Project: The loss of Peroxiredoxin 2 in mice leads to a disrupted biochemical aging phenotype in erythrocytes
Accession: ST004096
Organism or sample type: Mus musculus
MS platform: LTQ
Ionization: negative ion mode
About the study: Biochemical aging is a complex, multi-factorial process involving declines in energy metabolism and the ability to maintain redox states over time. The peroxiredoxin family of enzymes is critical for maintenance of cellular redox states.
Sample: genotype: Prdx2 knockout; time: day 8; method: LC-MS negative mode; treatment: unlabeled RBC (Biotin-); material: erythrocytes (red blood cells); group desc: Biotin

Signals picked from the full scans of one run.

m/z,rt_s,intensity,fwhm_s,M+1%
218.1,84,6.0e4,2,17
133.2,84,8.0e5,2,8
194.8,84,3.2e4,2,13
179.0,84,1.9e4,2,20
138.1,92,3.7e4,2,-
121.1,103,6.8e4,8,-
435.0,108,3.5e4,2,28
172.2,113,5.1e5,2,10
233.9,113,2.2e4,2,12
218.0,113,1.4e4,2,-
435.0,116,1.7e4,2,26
208.2,129,1.7e6,2,14
417.0,129,2.4e5,1,27
253.9,129,5.3e4,2,-
207.4,129,2.1e5,1,-
416.2,129,5.5e4,2,-
625.7,129,3.7e4,2,41
359.1,133,1.8e4,2,24
122.9,160,1.2e5,228,-
213.0,173,5.1e4,2,8
274.8,173,3.6e4,2,8
198.1,174,2.6e6,2,11
396.8,174,1.4e5,2,31
259.7,174,9.7e4,2,15
398.8,174,8.3e4,2,21
243.8,174,4.1e4,2,24
234.0,174,2.0e4,2,18
236.0,174,1.4e4,2,11
419.1,174,1.4e4,3,18
226.1,186,1.5e4,2,-
242.1,188,4.1e5,2,15
244.0,188,3.8e5,2,11
486.7,188,3.2e4,2,27
484.7,188,1.7e4,2,-
305.6,188,1.7e4,2,11
303.7,188,1.6e4,3,-
106.5,214,1.8e4,5,-
143.1,220,2.7e4,3,-
106.5,226,2.0e4,2,-
150.1,238,1.4e4,3,-
